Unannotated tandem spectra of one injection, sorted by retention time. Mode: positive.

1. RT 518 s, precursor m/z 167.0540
115.0014 (14), 120.9744 (12), 133.0104 (69), 134.0135 (20), 135.0107 (8), 149.0409 (9), 150.0479 (6), 151.0223 (100), 153.0170 (19), 167.0544 (8)

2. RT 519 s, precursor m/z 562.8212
171.1470 (11), 199.0971 (7), 227.1044 (14), 229.1141 (10), 342.1810 (10), 344.1827 (6), 441.3379 (7), 472.2872 (12), 486.2737 (6), 560.3926 (100)

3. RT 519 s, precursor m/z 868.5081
330.0781 (5), 469.4903 (6), 480.1014 (6), 567.4540 (5), 639.8629 (5), 644.0103 (10), 669.2086 (5), 733.0829 (5), 866.4874 (17), 868.5009 (100)

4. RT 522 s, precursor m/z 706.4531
644.0074 (1), 704.4417 (6), 706.4528 (100)

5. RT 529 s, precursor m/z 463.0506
145.0639 (18), 147.0426 (100), 148.0457 (20), 160.0733 (35), 188.0698 (98), 217.0820 (24), 229.9432 (20), 234.1148 (22), 246.9690 (41), 463.0529 (45)

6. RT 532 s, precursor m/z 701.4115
234.1328 (6), 281.0311 (9), 317.1831 (20), 321.0903 (9), 491.2222 (6), 513.2216 (9), 683.4044 (7), 685.4028 (8), 699.3891 (6), 701.4119 (100)

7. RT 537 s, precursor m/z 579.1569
137.0639 (9), 182.1109 (7), 225.0151 (7), 299.0479 (9), 301.0745 (100), 302.0723 (18), 303.0065 (7), 317.0529 (11), 335.0223 (18), 337.0212 (8)

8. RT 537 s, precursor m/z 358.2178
131.0853 (14), 145.1028 (19), 147.1123 (16), 213.1553 (16), 228.1276 (14), 250.1562 (16), 272.1471 (16), 278.1540 (42), 331.1985 (100), 332.2025 (16)

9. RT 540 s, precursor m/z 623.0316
331.9535 (12), 393.9706 (21), 413.9754 (14), 415.9711 (12), 455.9864 (18), 475.9931 (23), 477.9879 (36), 540.0051 (89), 558.0165 (27), 623.0306 (100)

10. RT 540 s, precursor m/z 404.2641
125.0954 (12), 136.0601 (100), 137.0603 (14), 196.0156 (5), 235.0980 (4), 251.1958 (4), 293.8838 (4), 352.7848 (5), 362.1794 (4), 404.2638 (48)

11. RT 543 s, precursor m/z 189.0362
114.9501 (5), 114.9973 (8), 133.0124 (60), 134.0101 (13), 149.0419 (25), 151.0229 (100), 152.0242 (10), 167.0528 (18), 169.0322 (92), 170.0319 (10)

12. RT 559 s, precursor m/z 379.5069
97.0601 (7), 107.0462 (13), 135.0779 (100), 136.0819 (16), 162.0903 (7), 165.0905 (7), 171.0219 (7), 209.1151 (47), 210.1186 (9), 234.1065 (8)

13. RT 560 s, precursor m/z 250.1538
110.0599 (59), 115.0513 (5), 131.9726 (5), 137.0691 (100), 138.0692 (21), 185.8704 (4), 195.1492 (8), 212.9520 (6), 223.1429 (6), 250.1525 (42)

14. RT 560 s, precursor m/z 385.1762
172.1701 (4), 195.1487 (7), 214.0162 (5), 221.1096 (4), 226.9600 (4), 255.1097 (13), 301.1237 (7), 302.1252 (4), 311.1061 (5), 385.1751 (100)

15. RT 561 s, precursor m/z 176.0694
103.0534 (17), 113.9608 (3), 130.0637 (100), 130.0870 (5), 131.0642 (16), 133.8926 (2), 146.0646 (2)

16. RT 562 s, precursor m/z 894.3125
214.1178 (37), 214.9681 (78), 216.9689 (99), 246.1420 (90), 300.9828 (56), 302.9847 (39), 328.1637 (42), 343.1629 (30), 425.1947 (39), 459.2522 (100)

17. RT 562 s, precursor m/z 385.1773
108.0186 (37), 192.1002 (34), 211.0455 (39), 225.0398 (31), 245.1006 (32), 278.9979 (40), 301.1217 (38), 301.9059 (40), 320.2207 (31), 385.1758 (100)

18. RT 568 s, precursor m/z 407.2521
107.0845 (9), 121.0444 (6), 125.0948 (12), 139.0483 (100), 140.0494 (8), 211.1288 (5), 226.9941 (6), 326.8572 (6), 389.2452 (18), 407.2556 (48)

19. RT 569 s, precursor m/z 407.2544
121.0391 (16), 137.0010 (7), 139.0493 (100), 140.0475 (14), 173.0943 (6), 264.2045 (6), 328.0030 (7), 353.7568 (6), 389.2530 (7), 407.2553 (51)

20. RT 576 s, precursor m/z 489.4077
135.0781 (8), 209.1103 (6), 283.0967 (5), 294.8740 (7), 370.0126 (6), 426.3394 (6), 444.3484 (100), 445.3509 (23), 446.3561 (12), 489.4043 (44)

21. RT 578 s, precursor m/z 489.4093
135.0820 (7), 219.0514 (4), 223.1423 (4), 246.0415 (4), 315.0960 (4), 426.3372 (7), 444.3509 (100), 445.3520 (48), 446.3517 (13), 489.4052 (37)

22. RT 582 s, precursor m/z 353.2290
168.1058 (10), 195.1027 (6), 229.1605 (6), 230.9086 (5), 263.1562 (6), 333.1748 (6), 335.1815 (5), 336.3155 (6), 351.1769 (9), 353.2266 (100)

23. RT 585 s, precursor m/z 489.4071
209.1201 (6), 259.1299 (6), 364.3499 (5), 369.2757 (8), 373.1954 (6), 426.3232 (6), 444.3487 (100), 445.3500 (23), 446.3508 (19), 489.4085 (29)

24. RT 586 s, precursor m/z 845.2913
214.1159 (46), 328.1628 (31), 343.1608 (31), 360.1868 (38), 442.2288 (50), 459.2587 (100), 644.0080 (35), 827.2572 (41), 829.2744 (36), 836.2651 (24)

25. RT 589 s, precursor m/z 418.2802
95.0886 (4), 136.0601 (100), 137.0631 (8), 150.0780 (11), 208.9610 (5), 288.1489 (4), 332.7590 (3), 382.2932 (5), 400.2696 (4), 418.2797 (28)

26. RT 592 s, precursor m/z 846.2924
208.9582 (41), 210.9549 (28), 246.1422 (18), 304.9974 (19), 442.2288 (22), 459.2564 (100), 460.2573 (27), 827.2624 (15), 844.2943 (15), 846.2862 (23)

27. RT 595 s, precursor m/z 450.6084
133.0997 (13), 184.9595 (18), 196.0898 (13), 208.9598 (100), 210.9552 (88), 224.0780 (12), 298.0308 (12), 351.0793 (16), 441.0994 (13), 442.0891 (16)

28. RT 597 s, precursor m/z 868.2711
208.9582 (5), 459.1187 (3), 736.1641 (4), 738.1575 (5), 753.1884 (16), 754.1869 (7), 755.1835 (23), 756.1884 (8), 866.2664 (75), 868.2643 (100)

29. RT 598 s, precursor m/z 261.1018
116.0498 (14), 132.0904 (6), 144.0421 (100), 145.0466 (11), 207.0435 (9), 208.0305 (10), 209.0281 (8), 210.0335 (12), 226.0518 (16), 227.0419 (13)

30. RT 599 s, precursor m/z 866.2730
208.9579 (5), 210.9577 (9), 459.2499 (4), 736.1613 (4), 738.1559 (8), 753.1854 (22), 754.1938 (11), 755.1810 (22), 756.1877 (5), 866.2715 (100)

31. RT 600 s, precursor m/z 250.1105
134.0446 (26), 140.0262 (3), 165.0179 (10), 166.0302 (3), 182.0474 (100), 183.0486 (10), 194.0470 (5), 195.0452 (3), 205.1651 (3), 250.1085 (5)

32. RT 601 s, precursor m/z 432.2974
131.0489 (16), 136.0602 (100), 137.0659 (16), 169.1315 (14), 186.9552 (27), 196.0885 (20), 208.9573 (57), 210.9567 (91), 211.9591 (13), 432.3008 (10)

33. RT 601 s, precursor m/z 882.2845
750.1753 (4), 751.1851 (3), 752.1746 (6), 753.1774 (4), 767.2038 (18), 768.2014 (8), 769.1981 (20), 770.2058 (9), 880.2856 (70), 882.2840 (100)

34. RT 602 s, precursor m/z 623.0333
331.9525 (11), 393.9709 (20), 413.9747 (11), 455.9886 (18), 475.9922 (19), 477.9880 (30), 540.0045 (76), 541.0054 (12), 558.0135 (26), 623.0302 (100)

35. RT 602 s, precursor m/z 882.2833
208.9564 (4), 653.1530 (6), 750.1704 (5), 752.1773 (5), 767.2141 (13), 768.2032 (7), 769.1922 (23), 837.2762 (4), 880.2876 (71), 882.2842 (100)

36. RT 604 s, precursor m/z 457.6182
116.0681 (27), 158.0765 (24), 208.9572 (100), 210.9559 (77), 224.0882 (21), 341.0928 (38), 380.3242 (37), 381.3211 (36), 398.3274 (69), 434.1071 (29)

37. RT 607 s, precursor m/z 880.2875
210.9542 (18), 326.1270 (14), 360.1869 (14), 450.1447 (14), 459.2638 (20), 767.2051 (22), 769.1917 (15), 771.1793 (31), 771.2217 (22), 880.2968 (100)

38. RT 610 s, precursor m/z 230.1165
130.0665 (17), 141.0668 (20), 154.0656 (22), 168.0753 (16), 169.0861 (30), 182.0964 (15), 184.0744 (45), 184.1104 (100), 212.1054 (60), 213.1107 (30)

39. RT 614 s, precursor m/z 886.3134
131.0468 (58), 228.1333 (56), 236.9719 (59), 246.1446 (46), 250.0957 (100), 329.0153 (69), 331.0133 (83), 342.1754 (59), 343.1595 (43), 473.2720 (67)

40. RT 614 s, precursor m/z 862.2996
131.0479 (52), 208.9589 (93), 210.9563 (100), 214.1107 (34), 246.1433 (30), 302.9992 (42), 304.9976 (26), 329.1459 (41), 343.1628 (25), 360.1952 (32)

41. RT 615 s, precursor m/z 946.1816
507.2375 (5), 814.0734 (4), 816.0574 (7), 831.0989 (11), 833.0931 (25), 834.1053 (9), 835.0911 (6), 900.1584 (5), 944.1760 (52), 946.1780 (100)

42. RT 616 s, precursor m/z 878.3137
208.9577 (100), 210.9563 (76), 246.1417 (63), 303.0023 (29), 304.9995 (51), 342.1765 (31), 343.1581 (43), 360.1823 (30), 404.0495 (34), 473.2725 (62)

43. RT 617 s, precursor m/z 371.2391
151.9399 (3), 177.0353 (3), 196.1360 (3), 211.0994 (3), 269.1041 (4), 270.2185 (3), 310.2981 (3), 329.1883 (18), 369.1738 (3), 371.2394 (100)

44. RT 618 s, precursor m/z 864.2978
131.0483 (33), 208.9576 (100), 210.9556 (99), 214.1166 (36), 246.1426 (50), 302.9990 (38), 304.9985 (40), 329.1430 (37), 360.1862 (31), 459.2554 (76)

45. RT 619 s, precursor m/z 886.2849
473.2660 (4), 682.1780 (4), 754.1785 (5), 756.1666 (4), 771.2009 (20), 772.1987 (8), 773.1971 (18), 774.1931 (7), 884.2756 (69), 886.2816 (100)

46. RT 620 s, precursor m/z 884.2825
727.1906 (7), 754.1660 (5), 755.1702 (9), 756.1612 (7), 771.1954 (17), 772.2083 (11), 773.1910 (18), 774.1921 (8), 882.2912 (4), 884.2838 (100)

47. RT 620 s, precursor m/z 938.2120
228.1337 (46), 246.1444 (42), 286.8684 (58), 288.8661 (100), 290.8648 (49), 342.1756 (37), 343.1580 (46), 360.1842 (26), 456.2433 (23), 473.2712 (87)

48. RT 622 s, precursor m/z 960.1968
228.1378 (4), 828.0764 (4), 830.0921 (7), 845.1157 (16), 847.1139 (23), 848.1268 (7), 849.1216 (12), 850.1065 (5), 958.1959 (42), 960.1937 (100)

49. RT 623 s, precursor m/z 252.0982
103.0542 (13), 107.0468 (6), 120.0789 (100), 121.0855 (12), 131.0870 (6), 166.0856 (15), 188.9427 (7), 194.1104 (8), 226.8657 (6), 247.0086 (9)

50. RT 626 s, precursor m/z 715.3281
115.0746 (7), 138.0964 (7), 185.0237 (9), 196.0317 (10), 230.1210 (13), 252.0978 (100), 253.1054 (8), 369.1563 (18), 626.0489 (8), 713.3232 (7)

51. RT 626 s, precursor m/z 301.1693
130.0635 (14), 142.0631 (27), 218.0944 (16), 243.0901 (9), 245.1048 (100), 246.1096 (9), 257.1016 (8), 258.1152 (11), 259.1188 (18), 301.1677 (19)

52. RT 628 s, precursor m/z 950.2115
131.0467 (52), 214.1189 (39), 246.1427 (77), 328.0065 (52), 328.1602 (47), 330.0065 (48), 406.9276 (46), 408.9268 (75), 410.9235 (62), 459.2560 (100)

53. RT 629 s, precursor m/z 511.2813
100.0384 (49), 138.0536 (88), 293.1821 (33), 320.2015 (53), 338.2120 (77), 394.2357 (100), 395.2426 (33), 412.2507 (40), 475.2538 (78), 493.2668 (42)

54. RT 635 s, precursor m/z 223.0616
144.0802 (7), 177.0694 (13), 177.9641 (8), 191.0006 (80), 192.9960 (7), 201.8379 (7), 207.0324 (100), 208.0312 (22), 209.0118 (76), 210.0090 (10)

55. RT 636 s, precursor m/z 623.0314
393.9690 (25), 413.9759 (18), 415.9670 (16), 455.9831 (17), 475.9910 (28), 477.9878 (41), 540.0067 (95), 541.0048 (11), 558.0164 (37), 623.0295 (100)

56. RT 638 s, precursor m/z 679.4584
131.0519 (2), 172.1138 (2), 183.1343 (2), 286.8867 (2), 335.2220 (4), 351.2234 (2), 432.2888 (2), 639.7578 (2), 677.4465 (4), 679.4616 (100)

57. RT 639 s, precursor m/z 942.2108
214.1183 (34), 229.0922 (31), 246.1427 (83), 286.8681 (51), 288.8681 (89), 290.8649 (47), 360.1870 (53), 382.9109 (34), 459.2563 (100), 483.9534 (28)

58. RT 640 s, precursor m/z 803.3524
159.0904 (41), 188.0670 (43), 205.0941 (20), 231.0723 (17), 258.1565 (25), 260.1375 (17), 288.1328 (23), 304.1267 (35), 332.1219 (100), 472.2331 (21)

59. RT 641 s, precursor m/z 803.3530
159.0896 (49), 188.0694 (56), 205.0936 (44), 231.0725 (41), 258.1581 (45), 286.1157 (31), 288.1363 (33), 304.1240 (42), 332.1233 (100), 472.2353 (22)

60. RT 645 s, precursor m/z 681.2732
165.0200 (5), 240.1017 (6), 321.2333 (5), 383.2245 (6), 390.1575 (5), 591.2693 (11), 592.2817 (5), 635.2531 (7), 679.4620 (16), 681.2747 (100)

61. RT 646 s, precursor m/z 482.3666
130.0616 (16), 176.1037 (20), 194.1159 (41), 207.0388 (11), 225.0429 (18), 281.0503 (10), 300.0569 (14), 307.1993 (21), 353.2057 (100), 354.2057 (25)

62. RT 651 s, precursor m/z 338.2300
125.0184 (14), 180.0943 (11), 193.0827 (7), 229.0152 (7), 236.1256 (10), 249.1516 (10), 263.1566 (8), 277.1931 (8), 283.2555 (7), 338.2278 (100)

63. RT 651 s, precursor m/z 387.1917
194.1166 (5), 200.1055 (5), 207.0307 (8), 210.0875 (5), 212.1061 (4), 225.0412 (16), 228.1000 (100), 229.1040 (22), 299.0583 (6), 341.1845 (9)

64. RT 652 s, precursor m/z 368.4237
98.9732 (4), 113.0936 (4), 140.0675 (4), 200.2361 (15), 201.2415 (5), 202.9559 (4), 223.1357 (4), 336.9686 (4), 366.3124 (4), 368.4236 (100)

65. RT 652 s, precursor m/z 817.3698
159.0915 (72), 188.0686 (47), 205.0975 (22), 231.0755 (34), 272.1738 (34), 288.1307 (27), 304.1253 (19), 314.1105 (21), 332.1231 (100), 474.2126 (28)

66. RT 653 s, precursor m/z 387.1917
207.0282 (13), 210.0865 (15), 223.0623 (9), 225.0435 (51), 228.1005 (100), 229.1028 (8), 230.1078 (8), 281.0607 (9), 299.0641 (13), 341.1859 (7)

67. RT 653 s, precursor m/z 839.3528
313.0308 (9), 522.2349 (11), 590.0676 (9), 635.2585 (100), 636.2607 (37), 637.2337 (8), 637.2731 (11), 638.2555 (11), 837.3045 (9), 837.5778 (9)

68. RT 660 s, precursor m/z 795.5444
115.0754 (2), 173.0862 (2), 223.0686 (2), 477.2752 (2), 486.8687 (2), 501.2645 (2), 705.3475 (4), 706.3499 (3), 757.5086 (2), 795.5435 (100)

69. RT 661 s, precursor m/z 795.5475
115.0748 (2), 176.0562 (2), 225.0441 (2), 391.1367 (2), 501.2823 (2), 555.2418 (2), 619.3359 (2), 741.3727 (2), 757.5103 (2), 795.5436 (100)

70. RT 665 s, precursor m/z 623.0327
351.9605 (11), 393.9663 (22), 413.9760 (11), 455.9850 (18), 475.9954 (20), 477.9874 (37), 540.0046 (100), 541.0063 (12), 558.0146 (26), 623.0292 (95)

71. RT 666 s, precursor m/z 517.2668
206.0417 (31), 299.0930 (11), 381.2829 (13), 445.2881 (15), 456.2592 (16), 473.2773 (68), 474.2997 (13), 499.2573 (100), 500.2606 (42), 517.2652 (88)

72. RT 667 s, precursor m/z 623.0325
331.9535 (10), 393.9655 (19), 413.9739 (11), 415.9709 (12), 455.9900 (17), 475.9948 (19), 477.9893 (35), 540.0049 (87), 558.0156 (29), 623.0338 (100)

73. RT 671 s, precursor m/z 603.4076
239.9667 (5), 270.1054 (6), 305.1982 (5), 319.2240 (25), 321.2411 (14), 561.3467 (5), 600.1490 (11), 601.3925 (12), 601.5350 (10), 603.4108 (100)

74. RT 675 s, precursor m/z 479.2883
121.1006 (19), 140.0702 (17), 223.0629 (77), 225.0424 (100), 279.1736 (18), 281.0506 (47), 299.0604 (87), 300.0638 (25), 432.2007 (28), 434.2129 (22)

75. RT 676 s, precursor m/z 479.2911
140.0700 (21), 183.0765 (23), 184.0617 (25), 207.0278 (33), 223.0618 (64), 225.0431 (100), 281.0498 (80), 299.0606 (83), 432.2079 (24), 461.2761 (25)

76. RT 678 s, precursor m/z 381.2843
206.1204 (9), 225.1570 (8), 234.1124 (12), 236.1263 (8), 263.1741 (6), 279.1692 (9), 291.1651 (29), 336.2255 (25), 337.2334 (7), 381.2854 (100)

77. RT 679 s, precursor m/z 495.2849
140.0722 (37), 147.1138 (29), 165.0652 (31), 183.0726 (56), 184.0558 (25), 194.0782 (28), 251.1814 (22), 275.1007 (100), 293.1126 (34), 477.2749 (76)

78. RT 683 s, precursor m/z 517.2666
206.0399 (27), 445.2808 (18), 455.2641 (6), 456.2657 (8), 473.2781 (30), 474.2823 (10), 481.2413 (13), 499.2574 (100), 500.2607 (41), 517.2646 (12)

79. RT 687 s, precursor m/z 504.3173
136.0602 (100), 137.0679 (13), 319.2307 (11), 417.1528 (9), 444.3578 (10), 461.2704 (26), 464.2751 (12), 468.3257 (9), 501.2638 (30), 502.2744 (12)

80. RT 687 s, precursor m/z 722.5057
133.0864 (21), 135.0816 (11), 157.1266 (9), 247.1989 (11), 291.2273 (25), 319.2211 (12), 499.2478 (16), 517.2711 (21), 719.4911 (100), 720.5038 (40)

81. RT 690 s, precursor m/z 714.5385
99.0769 (17), 115.0740 (35), 117.0912 (36), 157.1207 (100), 173.1491 (17), 215.1618 (21), 216.1694 (19), 233.1745 (23), 262.2522 (71), 714.5400 (40)

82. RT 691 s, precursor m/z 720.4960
115.0701 (1), 173.1488 (3), 425.2183 (6), 426.2063 (1), 717.4692 (2), 717.5087 (1), 720.4950 (100)

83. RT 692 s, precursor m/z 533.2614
388.2224 (14), 390.2407 (41), 408.2583 (14), 461.2800 (22), 489.2679 (41), 497.2386 (33), 515.2535 (100), 516.2505 (56), 531.4874 (15), 533.2610 (56)

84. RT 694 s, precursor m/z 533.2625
390.2385 (39), 408.2528 (20), 471.2554 (15), 489.2702 (35), 497.2347 (39), 497.3446 (16), 515.2509 (100), 516.2559 (42), 531.4857 (34), 533.2606 (46)

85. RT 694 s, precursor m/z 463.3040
193.0132 (14), 207.0309 (17), 223.0615 (27), 225.0423 (58), 227.0190 (32), 281.0493 (43), 285.0071 (16), 299.0625 (48), 300.0612 (12), 463.3006 (100)

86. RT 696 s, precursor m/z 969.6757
117.0889 (5), 477.2689 (4), 495.2806 (5), 555.2470 (5), 965.5995 (6), 966.5994 (8), 967.6450 (13), 967.7150 (5), 967.7949 (5), 969.6700 (100)

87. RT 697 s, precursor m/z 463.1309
207.0306 (57), 223.0620 (78), 225.0411 (94), 281.0498 (65), 282.0529 (25), 285.0150 (17), 297.0790 (14), 299.0592 (100), 300.0608 (26), 355.0693 (14)

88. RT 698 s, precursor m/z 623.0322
393.9697 (22), 413.9759 (12), 415.9714 (14), 455.9848 (17), 475.9924 (19), 477.9897 (38), 540.0057 (89), 541.0125 (11), 558.0183 (26), 623.0319 (100)

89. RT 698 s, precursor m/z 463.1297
207.0282 (26), 211.0265 (13), 223.0643 (47), 225.0407 (86), 226.0424 (20), 227.0225 (15), 281.0482 (33), 282.0527 (15), 299.0599 (100), 300.0612 (22)

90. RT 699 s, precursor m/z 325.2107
107.0918 (2), 121.1037 (3), 149.0941 (2), 170.2060 (2), 266.2483 (12), 280.2976 (2), 282.1715 (2), 301.7646 (2), 310.3120 (3), 325.2129 (100)

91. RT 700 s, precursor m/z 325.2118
97.0304 (3), 133.1038 (4), 191.1354 (4), 225.2184 (3), 249.1790 (4), 266.2476 (15), 267.2482 (6), 323.1804 (4), 323.2056 (3), 325.2122 (100)

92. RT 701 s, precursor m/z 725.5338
115.1085 (16), 117.0913 (42), 173.1543 (100), 174.1551 (18), 175.1326 (20), 214.1516 (32), 231.1940 (53), 233.1739 (25), 517.2605 (36), 725.5426 (23)

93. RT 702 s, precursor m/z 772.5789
115.0747 (21), 117.0856 (9), 157.1193 (100), 197.0806 (10), 215.1637 (27), 273.2055 (9), 355.0638 (9), 517.2654 (12), 770.1924 (9), 770.6195 (12)

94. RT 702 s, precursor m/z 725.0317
115.1088 (28), 173.1516 (100), 174.1579 (17), 231.1326 (22), 231.1935 (40), 289.2373 (20), 517.2790 (28), 723.1676 (17), 723.3921 (21), 725.0348 (22)

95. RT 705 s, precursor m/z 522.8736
117.0897 (100), 175.1298 (55), 178.0423 (31), 197.0729 (60), 233.1758 (28), 251.1209 (32), 371.2418 (50), 487.3412 (29), 520.2749 (32), 521.3426 (83)

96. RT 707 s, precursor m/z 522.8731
115.0733 (57), 117.0900 (93), 197.0774 (55), 233.1720 (72), 313.1953 (83), 448.2819 (45), 487.3364 (46), 505.3236 (40), 521.2754 (49), 521.3312 (100)

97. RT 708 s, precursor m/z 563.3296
245.1519 (4), 277.1366 (2), 282.2781 (4), 305.2487 (2), 560.1317 (3), 560.5167 (2), 561.1306 (8), 561.3183 (23), 561.3951 (100), 563.3339 (92)

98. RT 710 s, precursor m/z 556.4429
207.0317 (31), 223.0620 (67), 225.0418 (70), 266.9948 (29), 281.0533 (39), 285.0062 (48), 299.0609 (61), 355.0686 (100), 356.0699 (53), 357.0657 (38)

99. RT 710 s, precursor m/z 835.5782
239.0932 (6), 281.0477 (5), 299.0605 (5), 312.9885 (4), 330.9935 (3), 355.0689 (12), 356.0710 (4), 583.2766 (4), 584.2729 (3), 835.5767 (100)

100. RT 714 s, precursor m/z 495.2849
166.0463 (57), 183.0743 (100), 213.1614 (48), 229.1546 (40), 251.1792 (56), 275.1015 (81), 279.1743 (45), 293.1136 (72), 321.1847 (40), 477.2735 (78)

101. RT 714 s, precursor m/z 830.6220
157.1189 (44), 221.0835 (23), 225.0405 (15), 239.0950 (27), 281.0463 (20), 299.0603 (38), 355.0709 (100), 415.0365 (17), 517.2656 (34), 830.6197 (20)

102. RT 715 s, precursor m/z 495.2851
159.0785 (31), 165.0669 (63), 166.0492 (50), 183.0766 (72), 184.0581 (40), 251.1750 (33), 275.1011 (100), 279.1698 (68), 293.1078 (64), 477.2748 (88)

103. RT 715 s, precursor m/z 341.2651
98.0564 (1), 108.0859 (1), 161.1336 (1), 195.1020 (1), 223.1449 (1), 280.2649 (10), 281.2659 (2), 313.1715 (1), 339.2822 (2), 341.2669 (100)

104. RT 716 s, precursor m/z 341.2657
98.0711 (3), 135.1188 (3), 147.1130 (5), 185.0687 (3), 280.2619 (30), 281.2654 (4), 294.1758 (6), 298.2766 (3), 339.2259 (6), 341.2655 (100)

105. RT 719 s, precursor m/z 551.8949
223.0621 (53), 225.0418 (20), 266.9973 (10), 281.0473 (19), 285.0073 (20), 299.0604 (36), 300.0572 (8), 355.0678 (100), 356.0678 (19), 371.1039 (24)

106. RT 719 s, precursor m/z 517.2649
206.0437 (11), 299.1010 (6), 445.2789 (9), 473.2784 (18), 474.2824 (19), 481.2423 (6), 499.2551 (100), 500.2533 (23), 515.3589 (16), 517.2654 (35)

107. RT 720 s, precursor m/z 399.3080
133.1030 (4), 144.9947 (2), 149.0279 (3), 175.1140 (2), 291.1684 (3), 292.1740 (2), 334.2551 (2), 336.2241 (11), 352.3274 (3), 399.3052 (100)

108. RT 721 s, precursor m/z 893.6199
233.1766 (1), 279.2278 (2), 367.2625 (1), 415.0319 (1), 575.4998 (1), 577.5134 (2), 578.5194 (2), 591.5083 (3), 891.5822 (3), 893.6199 (100)

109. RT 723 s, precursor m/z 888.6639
99.0777 (15), 115.0740 (33), 117.0881 (9), 157.1213 (100), 159.1285 (8), 215.1632 (30), 233.1767 (17), 331.2496 (11), 591.5034 (15), 888.6594 (45)

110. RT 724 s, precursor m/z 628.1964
207.0314 (17), 223.0626 (50), 266.9972 (23), 281.0495 (30), 285.0099 (29), 299.0602 (35), 355.0673 (100), 356.0673 (32), 357.0694 (24), 359.0273 (23)

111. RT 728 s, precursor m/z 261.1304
96.0420 (6), 124.9212 (6), 137.1025 (6), 179.1182 (5), 179.1479 (7), 184.0363 (5), 186.1193 (5), 203.1621 (9), 221.1401 (6), 261.1281 (100)

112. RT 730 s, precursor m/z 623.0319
322.2708 (87), 323.2768 (25), 393.9707 (17), 415.9714 (14), 455.9873 (16), 475.9920 (20), 477.9884 (23), 540.0035 (81), 558.0182 (24), 623.0323 (100)

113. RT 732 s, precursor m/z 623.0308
322.2747 (13), 331.9545 (12), 393.9688 (17), 413.9736 (12), 455.9885 (15), 475.9934 (17), 477.9887 (29), 540.0052 (88), 558.0150 (23), 623.0304 (100)

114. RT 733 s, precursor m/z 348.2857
156.0824 (8), 173.1032 (4), 190.1191 (6), 278.2783 (8), 291.2286 (6), 306.1437 (7), 346.1417 (5), 346.2436 (5), 346.3363 (5), 348.2893 (100)

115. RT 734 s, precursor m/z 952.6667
157.1177 (2), 635.5278 (2), 913.7396 (3), 948.7261 (3), 949.7016 (4), 949.7662 (2), 950.4125 (3), 950.6935 (2), 950.7382 (3), 952.6642 (100)

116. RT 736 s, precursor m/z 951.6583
157.1226 (2), 788.2764 (1), 823.5005 (1), 889.5493 (2), 913.7485 (1), 947.7133 (3), 948.7058 (2), 949.5934 (2), 949.7244 (2), 951.6572 (100)

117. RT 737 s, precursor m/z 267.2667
95.0881 (7), 126.0883 (6), 138.0901 (8), 140.1088 (15), 150.0931 (12), 154.1165 (6), 167.1191 (16), 168.1025 (18), 207.1456 (8), 225.1586 (100)

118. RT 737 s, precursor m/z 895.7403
319.2265 (14), 320.2231 (6), 577.5201 (8), 578.5222 (7), 593.5177 (8), 613.4744 (11), 893.6006 (9), 893.7302 (6), 893.8002 (6), 895.7361 (100)

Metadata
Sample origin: Pseudoalteromonas sp. with Escherichia coli
Mass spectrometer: maXis
Sample: medium: M1 agar; strain: CO348; treatment: co-culture with Escherichia coli; extract: ethyl acetate
Data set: Pseudoalteromonas sp. genome mining.
Accession: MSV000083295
